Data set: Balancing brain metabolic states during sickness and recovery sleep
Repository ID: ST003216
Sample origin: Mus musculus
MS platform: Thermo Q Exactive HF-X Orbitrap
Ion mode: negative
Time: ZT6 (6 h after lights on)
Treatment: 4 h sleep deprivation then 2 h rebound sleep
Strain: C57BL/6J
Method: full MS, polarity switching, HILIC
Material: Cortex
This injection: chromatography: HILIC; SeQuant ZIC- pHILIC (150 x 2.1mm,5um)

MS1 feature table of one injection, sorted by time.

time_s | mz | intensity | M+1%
502 | 304.983 | 3.2e5 | -
503 | 126.003 | 3.2e6 | 16
503 | 271.004 | 1.5e6 | -
505 | 138.019 | 3.6e6 | -
505 | 123.061 | 1.2e6 | -
505 | 174.352 | 5.0e5 | -
505 | 154.998 | 3.1e5 | -
506 | 121.029 | 4.4e6 | -
506 | 254.698 | 6.9e5 | 45
506 | 299.053 | 6.1e5 | -
506 | 379.069 | 3.7e5 | -
507 | 157.123 | 4.9e6 | -
508 | 134.047 | 6.1e5 | -
508 | 403.555 | 5.1e5 | -
509 | 123.995 | 4.0e6 | -
509 | 81.953 | 6.4e5 | -
510 | 78.959 | 1.9e6 | -
510 | 123.982 | 1.4e6 | -
510 | 363.074 | 9.6e5 | -
510 | 189.088 | 4.2e5 | -
510 | 244.908 | 3.7e5 | -
511 | 123.606 | 1.3e6 | -
511 | 124.410 | 1.3e6 | -
511 | 749.081 | 1.2e6 | 19
511 | 874.096 | 8.9e5 | 41
511 | 374.036 | 6.6e5 | -
511 | 362.077 | 3.5e5 | -
512 | 624.066 | 2.5e6 | 10
512 | 250.021 | 1.0e6 | -
512 | 316.034 | 4.7e5 | -
512 | 128.007 | 4.2e5 | -
512 | 207.102 | 3.9e5 | -
512 | 133.087 | 3.0e5 | -
514 | 125.004 | 3.7e6 | -
514 | 106.981 | 1.1e6 | -
514 | 76.970 | 9.4e5 | -
514 | 756.155 | 6.3e5 | 31
514 | 231.098 | 4.9e5 | -
515 | 631.140 | 1.7e6 | 14
515 | 81.953 | 1.3e6 | -
515 | 881.169 | 3.5e5 | -
515 | 248.991 | 3.3e5 | -
516 | 78.959 | 3.6e6 | 6
516 | 138.019 | 3.4e6 | -
516 | 506.124 | 2.9e6 | 13
516 | 111.947 | 2.8e6 | -
516 | 125.001 | 1.7e6 | -
516 | 130.062 | 1.5e6 | -
516 | 167.011 | 6.9e5 | -
516 | 173.010 | 3.4e5 | -
516 | 95.279 | 3.4e5 | -
517 | 115.076 | 4.9e6 | -
517 | 242.080 | 2.6e6 | -
517 | 152.996 | 1.8e6 | -
517 | 181.027 | 1.7e6 | -
517 | 172.010 | 1.1e6 | -
517 | 198.025 | 8.3e5 | -
517 | 428.109 | 7.8e5 | -
517 | 230.019 | 6.4e5 | -
517 | 254.034 | 5.5e5 | -
517 | 302.101 | 3.4e5 | -
518 | 328.116 | 3.6e5 | -
518 | 131.035 | 3.3e5 | -
519 | 304.071 | 3.7e6 | 11
519 | 179.056 | 2.2e6 | -
519 | 88.033 | 3.5e5 | -
519 | 505.106 | 3.5e5 | -
520 | 87.009 | 4.2e6 | -
520 | 195.051 | 3.2e6 | -
520 | 112.051 | 2.2e6 | -
520 | 123.997 | 1.3e6 | -
520 | 143.035 | 6.3e5 | -
521 | 471.070 | 4.6e6 | 16
521 | 113.024 | 2.3e6 | -
521 | 89.024 | 2.2e6 | -
521 | 71.014 | 1.6e6 | -
521 | 367.105 | 1.4e6 | 17
521 | 130.073 | 7.1e5 | -
521 | 255.077 | 4.8e5 | -
521 | 366.109 | 3.9e5 | -
521 | 603.159 | 3.5e5 | -
522 | 202.072 | 1.9e6 | 11
522 | 386.146 | 7.0e5 | -
524 | 87.009 | 4.2e6 | -
524 | 143.108 | 3.6e6 | -
524 | 88.033 | 1.9e6 | -
524 | 346.041 | 1.8e6 | -
524 | 130.059 | 1.4e6 | -
524 | 125.018 | 1.3e6 | -
524 | 89.037 | 1.3e6 | -
524 | 130.066 | 9.6e5 | 17
524 | 88.037 | 6.3e5 | -
524 | 130.057 | 5.4e5 | -
524 | 169.087 | 4.0e5 | -
524 | 130.053 | 3.9e5 | -
525 | 341.150 | 6.5e5 | -
525 | 523.270 | 4.4e5 | -
526 | 392.201 | 3.6e6 | 13
526 | 693.119 | 3.3e6 | 27
526 | 86.515 | 2.7e6 | -
